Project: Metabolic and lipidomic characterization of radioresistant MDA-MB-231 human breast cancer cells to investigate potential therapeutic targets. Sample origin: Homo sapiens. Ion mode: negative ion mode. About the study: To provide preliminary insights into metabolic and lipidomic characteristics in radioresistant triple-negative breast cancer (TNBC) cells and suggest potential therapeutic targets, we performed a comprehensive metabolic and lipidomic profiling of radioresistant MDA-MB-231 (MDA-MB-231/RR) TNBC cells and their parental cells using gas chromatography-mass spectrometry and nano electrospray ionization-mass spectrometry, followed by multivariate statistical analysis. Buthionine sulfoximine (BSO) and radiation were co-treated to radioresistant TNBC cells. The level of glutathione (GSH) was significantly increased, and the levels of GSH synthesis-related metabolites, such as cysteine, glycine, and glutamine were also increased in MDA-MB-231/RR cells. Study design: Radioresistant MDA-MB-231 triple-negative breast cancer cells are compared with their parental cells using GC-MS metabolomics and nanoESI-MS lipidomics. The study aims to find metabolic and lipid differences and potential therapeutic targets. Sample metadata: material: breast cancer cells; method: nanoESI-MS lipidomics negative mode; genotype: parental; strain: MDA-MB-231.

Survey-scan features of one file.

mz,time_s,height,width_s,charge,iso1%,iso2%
840.5,32,1.8e3,7,-,-,-
1044.4,32,1.8e3,2,-,-,-
1098.3,32,1.6e3,1,-,-,-
912.7,32,1.6e3,1,-,-,-
632.6,32,3.6e3,10,-,-,-
579.2,32,3.1e3,12,-,-,-
600.2,32,3.1e3,8,1,59,-
1062.8,32,2.7e3,1,-,-,-
1090.2,32,2.6e3,5,-,-,-
548.1,32,2.5e3,10,-,-,-
842.3,32,2.0e3,1,-,-,-
858.7,32,1.9e3,1,-,-,-
1096.8,32,1.6e3,1,-,-,-
576.1,32,4.2e3,6,-,-,-
783.8,32,4.0e3,3,-,-,-
812.5,32,2.6e3,10,-,-,-
548.9,32,2.3e3,4,-,-,-
1062.1,32,2.3e3,1,-,-,-
733.5,32,2.3e3,6,-,-,-
625.2,32,1.9e3,5,-,-,-
723.5,32,1.8e3,3,-,-,-
657.1,32,1.8e3,2,-,-,-
1084.4,32,1.6e3,1,-,-,-
530.8,32,1.5e3,1,-,-,-
1064.8,33,3.3e3,4,-,-,-
590.9,33,3.1e3,5,-,-,-
883.6,33,3.0e3,7,-,-,-
721.6,33,2.6e3,4,-,-,-
1069.6,33,2.5e3,6,-,-,-
622.2,33,2.3e3,2,-,-,-
628.4,33,2.0e3,2,-,-,-
839.5,33,2.0e3,1,-,-,-
911.6,33,1.9e3,6,-,-,-
771.8,33,1.9e3,3,-,-,-
1053.1,33,1.9e3,1,-,-,-
1013.8,33,1.7e3,2,-,-,-
1029.2,33,1.6e3,2,-,-,-
719.6,33,3.6e3,3,1,37,-
762.4,33,3.1e3,9,-,-,-
632.1,33,3.1e3,8,-,-,-
1041.0,33,2.9e3,5,-,-,-
1089.3,33,2.5e3,4,-,-,-
1069.5,33,2.1e3,4,-,-,-
864.2,33,2.0e3,1,-,-,-
751.6,33,1.9e3,3,-,-,-
857.7,33,1.8e3,2,-,-,-
1043.3,33,1.8e3,1,1,83,-
634.1,33,1.7e3,1,-,-,-
555.9,33,1.5e3,1,-,-,-
693.6,33,1.4e3,1,-,-,-
1095.8,33,1.4e3,1,-,-,-
1040.6,33,3.3e3,11,-,-,-
804.5,33,3.3e3,10,-,-,-
1062.2,33,2.8e3,11,-,-,-
835.1,33,2.8e3,2,-,-,-
1040.1,33,2.6e3,3,-,-,-
508.0,33,2.3e3,3,-,-,-
1086.8,33,2.2e3,2,-,-,-
732.4,33,2.0e3,4,-,-,-
1102.8,33,1.6e3,1,-,-,-
1110.2,33,1.5e3,1,-,-,-
511.3,33,4.1e3,2,-,-,-
613.4,33,3.5e3,2,-,-,-
746.6,33,3.3e3,3,-,-,-
508.3,33,2.8e3,5,-,-,-
1062.5,33,2.8e3,5,-,-,-
778.5,33,2.8e3,2,-,-,-
656.2,33,2.3e3,3,-,-,-
844.7,33,2.0e3,1,-,-,-
642.9,33,2.0e3,4,-,-,-
1026.6,33,1.9e3,2,-,-,-
782.7,33,1.9e3,3,-,-,-
1030.4,33,1.7e3,2,-,-,-
540.2,33,3.7e3,7,-,-,-
831.4,33,3.4e3,5,-,-,-
844.5,33,2.8e3,4,-,-,-
600.4,33,2.7e3,1,-,-,-
1070.4,33,2.2e3,4,1,82,-
764.4,33,2.2e3,7,-,-,-
1037.0,33,1.7e3,2,-,-,-
649.0,33,1.7e3,2,-,-,-
1028.6,33,1.7e3,1,-,-,-
815.8,33,1.5e3,1,-,-,-
819.4,33,3.3e3,7,-,-,-
887.2,33,2.7e3,1,-,-,-
862.5,33,2.7e3,11,-,-,-
816.5,33,2.1e3,4,-,-,-
1013.8,33,2.0e3,2,-,-,-
638.0,33,1.8e3,4,-,-,-
654.0,33,1.8e3,1,-,-,-
604.3,33,1.8e3,3,-,-,-
629.6,33,1.7e3,1,-,-,-
1070.8,33,1.7e3,2,-,-,-
871.5,33,1.6e3,2,-,-,-
983.5,33,1.6e3,1,-,-,-
902.5,33,1.5e3,1,-,-,-
625.1,33,1.5e3,1,-,-,-
578.5,33,3.9e3,1,-,-,-
889.6,33,3.2e3,3,-,-,-
589.7,33,2.8e3,4,-,-,-
